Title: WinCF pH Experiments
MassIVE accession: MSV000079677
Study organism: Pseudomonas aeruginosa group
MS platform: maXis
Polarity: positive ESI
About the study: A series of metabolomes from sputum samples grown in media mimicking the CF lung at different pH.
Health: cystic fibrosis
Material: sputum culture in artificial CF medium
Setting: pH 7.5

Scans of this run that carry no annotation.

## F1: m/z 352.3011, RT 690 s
113.0270 [72];
124.0901 [122];
161.0967 [83];
171.1175 [75];
190.0998 [87];
209.0912 [75];
221.1659 [77];
257.2289 [86];
305.1812 [86];
352.3048 [1000]

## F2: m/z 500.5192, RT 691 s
137.1415 [166];
138.1349 [166];
178.1383 [157];
219.2426 [150];
279.1713 [152];
297.3357 [141];
311.1513 [176];
369.3488 [220];
495.0654 [148];
500.5160 [1000]

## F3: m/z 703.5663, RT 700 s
184.0709 [1000];
274.0744 [117];
394.2273 [119];
424.3300 [123];
466.5365 [364];
467.5267 [222];
619.5482 [125];
701.5386 [162];
701.5560 [204];
701.5889 [129]

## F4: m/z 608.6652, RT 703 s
263.2375 [130];
264.2658 [123];
282.3142 [1000];
283.3178 [241];
313.2752 [177];
337.2776 [161];
520.5815 [152];
521.5734 [116];
522.5936 [104];
606.5648 [123]

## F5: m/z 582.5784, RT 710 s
254.2834 [1000];
255.2869 [208];
282.3170 [737];
283.3136 [233];
311.2951 [217];
452.4891 [457];
492.5554 [406];
522.7301 [212];
562.5680 [249];
580.5740 [292]

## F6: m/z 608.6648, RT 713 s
254.2828 [135];
264.2656 [150];
268.2999 [158];
282.3109 [1000];
283.3147 [286];
510.5365 [154];
520.5843 [237];
521.5837 [217];
606.5652 [172];
608.6611 [150]

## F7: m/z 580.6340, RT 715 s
254.2846 [1000];
282.3127 [809];
283.3168 [566];
298.3074 [375];
311.2960 [253];
311.3633 [256];
452.4775 [248];
492.5425 [577];
520.5683 [407];
562.5841 [237]

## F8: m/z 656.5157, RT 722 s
133.1207 [155];
164.0029 [151];
223.1413 [160];
228.0495 [188];
260.0684 [230];
269.2991 [167];
480.5721 [172];
581.4198 [174];
588.5289 [1000];
589.5443 [357]

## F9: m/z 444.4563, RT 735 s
126.1067 [152];
178.1360 [168];
190.1292 [173];
193.8999 [199];
197.0374 [165];
214.0848 [192];
258.3142 [171];
329.0564 [142];
355.1815 [163];
444.4545 [1000]

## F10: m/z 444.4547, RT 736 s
151.1528 [88];
166.0996 [75];
193.0041 [85];
204.1768 [84];
266.1713 [87];
274.1726 [92];
357.2861 [71];
373.1909 [75];
403.3163 [75];
444.4558 [1000]

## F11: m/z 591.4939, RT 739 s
264.2629 [187];
282.3355 [166];
308.2874 [1000];
309.2995 [260];
325.3157 [223];
539.5831 [187];
588.5287 [201];
589.5206 [205];
589.5624 [203];
591.4915 [550]

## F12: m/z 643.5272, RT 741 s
135.0904 [175];
136.0862 [177];
138.1019 [149];
280.2625 [149];
375.2910 [132];
443.5081 [132];
495.6640 [134];
509.5463 [263];
641.5137 [154];
643.5261 [1000]

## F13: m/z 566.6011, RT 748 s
264.2681 [324];
282.3148 [1000];
283.3221 [347];
311.2964 [195];
492.5383 [169];
508.5452 [196];
510.5497 [293];
511.5551 [178];
520.5847 [334];
520.6407 [141]

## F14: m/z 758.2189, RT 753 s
184.0751 [335];
239.0909 [645];
281.0489 [410];
299.0598 [1000];
341.0235 [330];
355.0661 [466];
356.0721 [443];
359.0266 [517];
429.0873 [364];
482.5307 [310]

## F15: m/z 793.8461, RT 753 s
288.1482 [179];
494.5627 [363];
495.5667 [193];
508.3639 [161];
508.5430 [1000];
509.5517 [200];
538.5905 [181];
709.3780 [656];
710.3895 [175];
711.3812 [281]

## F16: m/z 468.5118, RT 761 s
111.9555 [105];
226.2544 [117];
240.2664 [183];
243.2802 [83];
256.2596 [93];
258.2815 [160];
282.3077 [157];
450.5033 [89];
466.5310 [1000];
468.5090 [624]

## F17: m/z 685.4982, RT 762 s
95.0871 [177];
125.0953 [154];
283.2621 [150];
355.0728 [164];
547.4589 [221];
617.5080 [1000];
618.5154 [401];
683.5896 [300];
683.6271 [244];
683.7120 [221]

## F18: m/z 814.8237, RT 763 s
184.0731 [1000];
216.9244 [188];
217.0440 [200];
265.2738 [183];
494.5632 [307];
495.5692 [223];
538.5869 [223];
538.6140 [241];
633.6340 [191];
814.8251 [383]

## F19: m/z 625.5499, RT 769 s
115.0878 [490];
183.0964 [240];
252.2691 [248];
254.2851 [344];
264.2677 [1000];
265.2694 [548];
282.2785 [575];
282.3102 [642];
351.2944 [274];
369.3124 [305]

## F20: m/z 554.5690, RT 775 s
226.2538 [230];
268.3073 [182];
282.3174 [907];
283.3239 [214];
464.5069 [180];
534.5641 [202];
535.5693 [271];
552.4972 [196];
552.6105 [234];
554.5684 [1000]

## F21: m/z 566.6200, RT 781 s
264.2661 [863];
268.2974 [306];
282.3135 [878];
283.3248 [333];
302.1781 [322];
311.2937 [604];
510.5678 [337];
549.3317 [447];
550.3304 [298];
566.6285 [1000]

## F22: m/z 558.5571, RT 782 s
124.0792 [79];
162.9947 [85];
173.1545 [87];
191.0650 [109];
217.0353 [87];
276.1643 [91];
292.0642 [79];
487.8440 [82];
556.5800 [452];
558.5579 [1000]

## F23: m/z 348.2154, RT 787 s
148.0867 [422];
149.0905 [76];
181.1199 [49];
189.1200 [57];
206.1393 [121];
206.1599 [48];
230.1381 [1000];
231.1406 [89];
248.1497 [76];
303.2300 [48]
